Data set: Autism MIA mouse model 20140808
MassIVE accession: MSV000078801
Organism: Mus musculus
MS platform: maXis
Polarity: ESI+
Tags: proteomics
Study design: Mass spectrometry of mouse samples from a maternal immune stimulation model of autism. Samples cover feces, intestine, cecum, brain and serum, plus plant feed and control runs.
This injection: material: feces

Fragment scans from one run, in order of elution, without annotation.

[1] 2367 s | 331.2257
mass;I (%)
91.056;12.3
115.052;8.4
143.984;6.2
167.872;6.6
185.076;10.4
230.903;7.6
239.109;7.0
240.257;7.4
245.192;5.9
257.262;7.6
277.134;5.9
294.106;6.8
311.256;9.6
315.250;10.0
328.959;6.6
329.169;5.9
329.225;7.0
331.224;100.0

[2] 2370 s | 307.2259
mass;I (%)
51.954;11.4
106.049;12.1
107.059;11.9
122.990;11.2
149.015;10.7
179.142;10.7
204.078;11.4
239.111;10.9
259.213;11.2
272.893;11.4
275.811;12.4
277.216;15.2
278.217;12.1
305.156;15.4
305.175;22.3
305.245;17.6
305.306;16.1
307.223;100.0

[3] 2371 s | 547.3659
mass;I (%)
125.105;79.4
137.000;72.0
137.065;76.4
189.071;76.4
208.120;92.6
230.115;76.4
239.173;88.2
253.065;82.4
287.122;76.4
370.109;75.0
415.353;76.4
458.251;77.9
461.367;82.4
463.347;73.5
533.370;86.8
544.379;100.0
544.458;79.4
545.363;82.4

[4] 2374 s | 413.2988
mass;I (%)
131.078;47.4
155.084;44.4
174.130;56.7
215.126;46.4
218.158;60.8
237.148;50.5
266.159;52.6
296.296;48.5
300.238;44.4
303.170;53.6
307.106;56.7
312.161;43.3
315.261;44.4
343.172;43.3
410.284;100.0
411.140;57.8
411.271;45.4
411.316;94.9

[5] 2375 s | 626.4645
mass;I (%)
166.098;55.7
191.116;53.6
194.193;53.6
201.115;100.0
207.134;53.6
216.139;96.9
217.144;65.0
275.176;58.8
311.285;78.4
333.087;51.5
340.342;79.4
349.214;55.7
366.200;51.5
395.281;55.7
409.343;59.8
610.424;59.8
623.450;62.9
624.424;95.9

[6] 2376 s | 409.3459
mass;I (%)
89.951;32.2
106.068;35.7
111.075;34.3
163.066;31.5
172.134;31.5
183.106;34.3
187.107;31.5
199.095;32.2
212.105;37.8
214.113;40.6
254.161;35.7
288.958;34.3
322.222;33.6
393.804;32.9
398.823;41.3
406.380;41.3
407.290;39.9
407.314;100.0

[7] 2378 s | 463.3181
mass;I (%)
136.984;16.2
162.067;14.4
182.128;14.2
188.068;21.1
294.313;26.3
312.320;15.7
347.168;14.2
349.157;18.0
389.218;18.6
415.232;14.4
431.347;13.7
432.207;15.0
447.294;13.7
448.265;27.8
460.358;23.2
461.262;32.7
461.347;17.8
463.315;100.0

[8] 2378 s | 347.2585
mass;I (%)
164.072;59.3
180.089;87.1
186.102;68.5
202.001;77.8
202.165;98.1
203.085;51.9
221.231;62.9
233.050;68.5
237.110;100.0
271.223;48.1
287.200;44.4
291.152;81.5
300.161;68.5
304.233;55.6
326.131;53.7
332.155;68.5
345.197;98.1
345.241;81.5

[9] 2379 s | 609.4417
mass;I (%)
272.160;27.4
322.235;32.3
329.100;27.4
351.249;47.9
378.356;32.3
391.326;30.6
400.278;29.6
403.353;45.7
406.291;28.0
550.252;27.4
588.548;28.5
589.381;28.5
591.420;28.0
605.409;32.3
606.423;33.3
607.255;34.4
607.366;41.9
607.478;100.0

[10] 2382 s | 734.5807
mass;I (%)
164.010;14.9
252.267;11.6
264.265;12.1
272.251;16.7
282.277;43.0
282.314;13.3
300.285;17.3
310.278;11.9
554.519;23.9
572.528;100.0
573.531;63.9
574.536;11.5
730.481;13.6
731.464;11.8
731.513;15.8
732.430;10.4
732.470;10.6
732.542;11.0

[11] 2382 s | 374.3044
mass;I (%)
122.097;10.8
133.123;11.2
155.084;12.5
162.110;11.5
174.125;12.8
179.144;17.9
243.169;10.8
257.179;12.5
259.170;12.8
284.273;12.8
307.214;15.2
341.256;12.5
358.204;15.5
359.326;10.5
372.199;12.5
372.240;13.2
372.322;12.5
374.301;100.0

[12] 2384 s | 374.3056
mass;I (%)
106.068;24.0
126.066;21.6
134.054;24.6
137.064;23.4
150.057;29.2
155.089;31.6
162.128;28.7
163.081;30.4
196.152;24.6
257.221;22.8
265.323;24.6
307.315;26.3
323.202;21.1
326.308;23.4
332.255;29.2
342.168;22.2
372.291;24.0
374.305;100.0

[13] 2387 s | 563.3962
mass;I (%)
100.868;18.2
123.039;16.7
132.104;15.8
189.125;15.5
286.216;16.1
294.238;15.8
390.196;36.8
390.222;16.1
393.234;15.8
400.283;32.8
534.338;19.2
546.425;16.7
554.468;18.8
561.310;19.8
561.385;59.6
561.687;19.5
561.869;29.5
563.391;100.0

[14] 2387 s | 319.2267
mass;I (%)
96.070;53.0
123.116;53.0
178.122;49.0
190.117;100.0
206.911;60.8
271.816;29.4
279.043;94.2
295.180;53.0
316.122;49.0
316.348;62.8
317.112;88.3
317.232;84.3
317.323;72.6

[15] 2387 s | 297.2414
mass;I (%)
97.097;17.1
115.924;4.3
147.121;9.7
158.962;15.9
191.182;13.6
200.999;17.1
222.241;14.7
234.123;4.3
242.301;6.6
263.237;10.1
280.127;12.8
283.264;29.5
285.128;14.7
295.153;10.5
297.239;100.0

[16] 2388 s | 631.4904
mass;I (%)
165.065;24.8
174.096;30.7
206.151;24.3
209.088;22.8
216.066;23.8
311.024;25.2
323.204;30.7
335.240;24.3
349.102;25.7
376.333;24.3
599.359;24.8
619.494;26.7
627.911;40.6
628.508;23.8
629.387;51.5
629.462;64.8
629.503;32.2
631.482;100.0

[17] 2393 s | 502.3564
mass;I (%)
122.057;28.0
146.112;31.3
162.094;29.1
177.126;26.4
219.137;31.3
228.780;28.0
252.180;26.4
293.117;30.2
294.248;29.1
329.198;29.7
435.135;31.3
481.341;26.4
484.297;29.1
486.797;29.7
499.300;41.7
499.366;72.5
500.368;34.6
502.353;100.0

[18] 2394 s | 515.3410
mass;I (%)
137.063;20.3
204.078;20.3
259.154;19.9
269.164;19.1
288.249;19.5
336.270;24.9
377.185;26.1
377.268;38.6
378.267;22.0
378.292;24.1
389.345;19.1
405.170;19.1
449.145;20.3
477.333;49.0
498.474;19.5
501.355;20.3
513.358;100.0
515.338;69.3

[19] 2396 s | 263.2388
mass;I (%)
105.075;54.6
120.871;70.7
121.099;52.0
149.134;52.0
163.152;53.3
220.097;45.3
245.222;58.6
247.238;81.3
260.980;29.3
261.135;100.0
261.260;74.7

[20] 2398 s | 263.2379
mass;I (%)
67.958;27.9
93.069;38.0
109.058;31.0
109.099;58.9
123.116;28.7
135.117;34.1
147.120;41.9
149.096;33.3
149.137;31.0
153.087;28.7
220.109;41.1
224.101;34.1
245.104;40.3
245.228;36.4
248.108;32.6
261.096;31.0
261.132;59.7
263.239;100.0

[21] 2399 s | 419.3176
mass;I (%)
123.039;42.6
137.059;48.9
147.049;47.9
150.095;55.3
188.107;51.0
201.171;44.7
202.125;54.2
219.181;52.1
233.117;43.6
273.212;46.8
301.130;45.8
363.173;41.5
363.301;42.6
369.219;46.8
373.326;52.1
403.228;100.0
413.749;62.8
417.269;91.5

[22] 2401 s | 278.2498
mass;I (%)
109.049;45.0
122.057;27.8
124.153;14.8
132.085;23.9
142.045;26.3
149.132;24.9
171.972;24.4
189.172;23.0
193.139;18.2
195.147;23.4
202.049;17.2
206.154;20.1
210.182;27.8
238.168;12.4
250.261;20.6
262.151;21.1
263.235;32.1
278.246;100.0

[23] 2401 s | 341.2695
mass;I (%)
98.070;16.8
106.035;11.2
135.119;14.8
145.071;13.7
179.175;9.8
197.186;11.2
221.027;11.7
238.174;10.1
253.091;10.6
277.292;14.5
291.900;9.5
306.248;9.5
337.869;11.2
338.275;10.6
338.714;11.7
339.194;11.5
339.248;10.9
341.265;100.0

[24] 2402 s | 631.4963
mass;I (%)
137.096;50.5
167.107;42.8
184.146;53.3
225.141;43.8
265.144;58.1
337.204;43.8
337.234;46.7
337.263;42.8
465.949;42.8
542.384;44.7
611.418;48.5
621.345;50.5
627.460;52.4
628.441;79.0
628.462;52.4
629.419;73.3
629.470;96.2
629.511;100.0

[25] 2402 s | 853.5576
mass;I (%)
175.133;15.1
178.151;15.7
184.068;20.8
297.947;16.9
360.260;16.9
377.256;20.5
398.307;14.8
411.361;20.5
421.293;14.8
497.404;16.0
498.363;15.7
499.368;18.4
501.350;27.2
651.520;19.0
838.422;14.8
850.557;24.2
850.617;15.7
853.550;100.0

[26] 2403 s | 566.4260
mass;I (%)
133.109;20.9
177.120;21.7
219.133;22.0
264.277;19.7
282.267;19.7
285.823;21.7
286.213;100.0
348.206;24.0
391.294;20.5
400.283;78.4
401.283;39.0
402.290;34.3
440.221;19.7
475.374;22.0
513.344;20.5
563.425;20.1
564.353;20.9
564.447;45.3

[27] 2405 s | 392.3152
mass;I (%)
105.071;14.3
149.023;10.4
150.093;12.2
174.127;12.0
190.161;11.2
197.125;9.9
233.995;11.2
259.861;10.9
275.217;10.1
322.259;10.7
324.174;10.7
350.232;9.9
373.326;13.0
385.683;11.7
389.270;11.4
390.289;16.9
390.322;12.0
392.314;100.0

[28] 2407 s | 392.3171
mass;I (%)
102.968;11.5
103.058;12.5
105.071;11.2
121.099;12.5
138.057;13.7
144.093;12.2
149.028;11.5
169.134;12.0
177.129;12.5
184.072;11.7
197.008;11.5
277.812;13.0
295.204;12.7
304.178;16.5
336.336;14.5
376.279;11.5
381.298;16.5
392.315;100.0

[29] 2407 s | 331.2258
mass;I (%)
77.903;100.0
105.073;82.8
123.096;86.2
133.098;94.8
156.170;81.1
174.104;96.5
190.957;91.4
197.139;75.9
205.085;75.9
216.142;72.4
229.208;72.4
233.216;81.1
241.281;81.1
253.179;75.9
297.217;75.9
313.258;94.8
316.264;87.9
317.332;74.1

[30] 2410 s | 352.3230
mass;I (%)
99.065;55.7
135.105;64.3
138.150;60.0
147.116;57.2
182.982;60.0
197.108;64.3
245.216;60.0
263.236;72.9
264.271;100.0
265.270;95.7
313.307;74.3
322.339;58.6
333.112;65.7
333.292;61.5
335.865;71.5
343.281;70.0
346.217;61.5
350.267;60.0

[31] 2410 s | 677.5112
mass;I (%)
171.053;26.7
245.138;26.2
276.055;26.2
285.087;26.2
323.196;31.6
359.295;28.9
364.255;26.7
365.206;25.7
435.285;27.8
537.491;96.2
607.426;27.8
673.564;26.7
674.382;27.8
674.488;59.4
675.118;28.3
675.401;34.7
675.479;100.0
675.580;32.6

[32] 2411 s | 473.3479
mass;I (%)
121.103;42.0
171.118;36.2
181.782;37.0
297.165;40.6
312.140;35.5
332.199;36.2
342.238;52.9
349.209;35.5
391.102;52.9
405.298;39.1
413.716;37.0
427.240;40.6
456.270;55.1
470.356;47.1
471.158;42.0
471.328;53.6
471.340;43.5
473.345;100.0

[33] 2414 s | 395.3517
mass;I (%)
131.084;15.2
143.079;14.3
184.074;20.7
195.126;25.9
202.120;15.6
203.184;14.6
216.142;17.7
267.182;19.8
319.654;15.6
328.163;14.6
341.108;14.3
345.230;14.9
356.114;15.9
379.321;15.6
392.315;35.1
393.215;22.3
393.304;57.0
395.350;100.0

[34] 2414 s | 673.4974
mass;I (%)
136.064;30.4
191.179;32.3
226.956;32.3
283.211;29.8
310.239;32.9
357.276;41.0
380.266;39.8
384.356;30.4
386.300;34.8
389.241;44.1
405.284;30.4
540.460;31.0
590.484;37.9
624.438;34.1
670.402;38.5
670.509;41.6
671.493;72.7
673.496;100.0

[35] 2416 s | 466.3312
mass;I (%)
136.113;52.5
137.129;49.5
188.107;57.4
239.038;49.5
241.164;56.4
294.331;57.4
335.185;51.5
343.231;56.4
425.307;72.3
447.264;76.3
448.322;65.3
449.248;66.3
455.260;52.5
463.362;75.3
464.271;77.2
464.321;95.1
464.676;49.5
466.331;100.0

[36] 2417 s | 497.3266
mass;I (%)
172.147;28.9
174.091;28.9
218.120;33.6
218.147;42.3
229.154;29.3
293.186;27.9
337.175;26.0
372.227;27.9
482.284;29.8
482.421;31.7
484.305;100.0
484.406;25.0
485.301;60.1
485.347;29.8
494.335;46.6
494.569;35.1
495.286;27.9
495.343;39.9

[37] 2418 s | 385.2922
mass;I (%)
95.084;35.9
120.066;36.7
135.115;41.4
146.115;42.2
158.966;37.5
161.128;36.7
179.143;42.2
216.189;47.7
218.143;39.8
249.925;42.2
264.273;70.3
289.145;36.7
299.264;36.7
306.278;70.3
370.994;42.2
383.216;41.4
383.364;46.1
385.293;100.0

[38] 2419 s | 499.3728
mass;I (%)
140.090;20.4
185.130;18.8
218.111;20.8
258.140;19.6
372.222;60.0
373.223;31.2
408.215;20.4
471.469;20.8
478.329;18.8
482.288;25.2
483.308;19.2
484.302;63.2
485.310;23.6
486.417;32.8
497.321;86.8
497.345;55.2
497.354;100.0
499.372;86.4

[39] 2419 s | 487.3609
mass;I (%)
147.129;16.9
187.026;15.9
189.114;13.9
190.087;17.2
202.130;30.1
203.126;14.2
218.120;15.6
218.151;16.9
350.177;14.2
381.318;15.2
451.215;21.9
470.392;21.9
484.391;19.9
484.406;22.5
485.157;21.2
485.346;27.5
485.360;27.5
487.358;100.0

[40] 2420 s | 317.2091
mass;I (%)
95.082;19.0
190.128;18.6
202.258;14.2
205.213;23.9
227.120;21.7
243.963;2.7
248.776;6.6
254.278;13.7
285.131;15.9
289.195;19.0
299.181;15.9
301.217;17.7
313.339;15.0
315.212;16.8
315.271;13.7
317.206;100.0

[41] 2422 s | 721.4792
mass;I (%)
164.012;28.8
184.080;44.0
195.150;27.7
202.080;29.3
336.250;28.3
337.238;26.6
355.184;26.6
382.775;26.6
397.297;26.6
406.284;33.2
526.229;27.7
685.435;31.5
718.434;38.0
718.525;28.8
719.371;35.9
719.466;100.0
719.564;33.2
721.474;90.8

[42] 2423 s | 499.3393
mass;I (%)
133.022;16.5
158.062;16.2
165.124;14.4
190.122;18.0
202.124;16.2
216.057;14.1
218.115;43.7
225.079;14.7
242.119;15.0
334.843;14.7
354.330;15.6
372.217;28.1
482.283;21.0
484.306;100.0
485.312;18.3
486.315;39.5
496.382;17.1
497.336;47.9

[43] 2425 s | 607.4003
mass;I (%)
135.124;39.5
165.126;38.3
223.206;35.8
237.181;30.2
248.155;32.1
251.181;29.0
262.116;28.4
294.928;31.5
309.172;30.2
323.258;29.0
335.229;28.4
437.848;31.5
472.371;32.1
571.479;30.9
577.371;32.1
591.469;28.4
604.487;30.9
605.410;100.0

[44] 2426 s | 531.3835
mass;I (%)
190.088;98.4
193.125;80.3
204.107;75.4
207.143;91.8
216.142;77.1
238.126;75.4
258.149;78.7
279.150;100.0
301.114;83.6
313.304;86.9
331.229;82.0
354.192;96.7
417.714;83.6
445.320;78.7
515.439;77.1
528.417;80.3
529.374;80.3
529.850;88.5

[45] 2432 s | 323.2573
mass;I (%)
97.102;24.4
139.075;21.7
165.048;27.2
209.037;21.1
223.138;20.0
247.242;21.1
265.247;21.7
265.270;28.3
275.086;26.1
303.290;36.7
306.236;30.0
308.254;21.1
308.295;23.9
309.277;42.2
321.192;21.7
321.240;22.8
321.331;24.4
323.255;100.0

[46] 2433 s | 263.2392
mass;I (%)
105.065;26.0
147.119;26.0
151.140;19.0
161.122;7.6
179.178;36.7
205.193;19.0
215.027;35.4
225.983;3.8
245.226;50.6
246.273;9.5
247.282;13.9
250.123;19.6
261.125;100.0

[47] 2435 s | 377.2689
mass;I (%)
165.154;83.1
202.117;66.2
205.116;66.2
217.143;89.2
233.041;61.5
236.147;72.3
239.031;83.1
307.224;76.9
318.276;80.0
332.282;56.9
335.939;58.4
350.299;70.8
352.032;100.0
357.297;81.5
363.294;55.4
368.398;66.2
375.254;58.4
375.287;60.0

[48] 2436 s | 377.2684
mass;I (%)
130.069;65.9
133.102;58.5
157.138;51.2
239.028;100.0
240.038;42.7
259.163;58.5
267.273;74.4
275.029;45.1
319.291;45.1
341.156;46.4
348.281;48.8
357.248;62.2
364.075;41.5
374.314;47.6
375.222;47.6
375.254;51.2
375.315;47.6
375.361;42.7

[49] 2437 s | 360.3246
mass;I (%)
96.081;18.7
123.076;19.9
123.965;17.4
147.010;17.8
160.121;17.8
166.065;22.8
175.144;17.8
177.018;22.8
178.030;17.0
178.987;21.2
212.141;17.8
238.156;18.7
247.235;18.3
340.257;32.4
357.279;24.9
358.230;17.4
358.274;50.6
360.323;100.0

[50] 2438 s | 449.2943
mass;I (%)
99.045;20.2
188.044;21.5
213.969;21.1
214.116;23.8
220.171;19.7
227.063;22.9
256.044;19.7
349.291;20.6
367.181;27.8
373.995;21.5
381.329;27.8
382.405;19.7
432.311;26.0
444.346;23.8
447.134;19.7
447.335;19.7
447.370;22.4
449.290;100.0

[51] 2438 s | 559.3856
mass;I (%)
147.107;12.9
206.111;13.9
236.233;13.4
240.275;12.9
248.108;12.9
273.186;14.2
281.142;14.2
293.114;12.9
299.194;17.0
363.074;13.4
428.375;13.4
530.411;15.2
544.373;15.0
556.382;13.7
557.345;24.2
557.378;19.1
557.412;18.3
559.379;100.0

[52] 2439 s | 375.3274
mass;I (%)
123.004;63.2
123.045;65.8
123.063;47.4
138.139;60.5
155.897;56.6
157.024;61.8
164.080;57.9
205.065;68.4
263.099;76.3
291.713;55.3
325.223;54.0
332.261;50.0
338.261;52.6
340.260;48.7
372.244;59.2
373.185;48.7
373.277;100.0
375.327;82.9

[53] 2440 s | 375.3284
mass;I (%)
85.883;35.0
110.063;42.7
122.081;40.2
151.075;43.6
159.031;46.1
164.080;47.0
175.008;35.0
184.087;34.2
226.121;39.3
239.256;47.0
263.121;32.5
313.973;32.5
322.886;35.0
355.274;44.4
373.134;34.2
373.212;48.7
373.259;100.0
373.303;32.5

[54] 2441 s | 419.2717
mass;I (%)
150.979;45.3
178.127;43.6
179.130;48.7
188.110;38.5
202.120;42.7
209.148;37.6
232.137;39.3
253.142;43.6
276.135;37.6
312.161;37.6
355.167;37.6
361.190;39.3
373.200;42.7
374.822;44.4
417.258;100.0
417.264;55.6
417.378;45.3
419.270;55.6

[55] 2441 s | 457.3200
mass;I (%)
65.893;78.9
104.895;91.3
123.057;100.0
136.078;78.9
185.100;84.2
187.040;96.5
189.109;78.9
206.131;82.5
210.107;93.0
214.112;82.5
218.140;80.7
390.297;86.0
395.302;86.0
396.239;80.7
402.262;93.0
455.158;78.9
455.285;98.3
455.335;100.0

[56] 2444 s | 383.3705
mass;I (%)
91.050;60.2
95.082;68.7
144.012;49.4
162.137;71.1
177.165;63.8
203.172;68.7
217.205;57.8
229.210;50.6
249.233;55.4
262.128;59.0
299.282;54.2
341.317;53.0
361.238;51.8
363.289;66.3
364.442;49.4
381.167;51.8
381.244;100.0
381.340;51.8

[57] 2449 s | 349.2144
mass;I (%)
106.981;8.6
109.101;8.2
151.101;7.0
160.113;7.7
167.128;8.1
189.167;7.2
235.100;7.0
239.096;9.5
260.201;8.1
269.135;7.3
275.154;6.3
303.873;7.3
304.300;6.8
313.265;6.3
317.173;5.9
341.028;7.3
347.178;6.3
349.211;100.0

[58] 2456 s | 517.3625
mass;I (%)
151.049;26.2
176.105;26.2
185.151;29.7
207.074;22.8
217.066;25.2
218.149;22.8
219.063;26.2
243.162;23.3
246.875;27.7
378.357;23.3
429.413;26.7
430.246;27.7
465.199;22.8
475.336;24.3
476.334;34.2
491.529;24.8
498.555;25.2
515.356;100.0

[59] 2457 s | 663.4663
mass;I (%)
157.131;14.5
161.137;13.2
301.238;18.8
309.704;13.2
313.699;12.7
325.217;18.3
405.223;15.0
497.220;14.0
524.470;16.0
534.431;13.2
539.836;12.9
597.422;16.5
598.404;19.5
642.533;22.6
661.468;30.5
661.506;31.7
661.545;23.6
663.463;100.0

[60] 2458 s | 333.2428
mass;I (%)
91.053;3.4
108.024;3.6
110.090;4.0
123.103;3.1
135.090;3.4
149.108;3.6
163.150;4.3
184.803;3.4
234.132;3.0
240.271;5.2
241.277;3.5
277.263;3.3
297.026;2.8
320.853;4.6
330.900;3.0
331.222;3.4
331.302;3.3
333.241;100.0
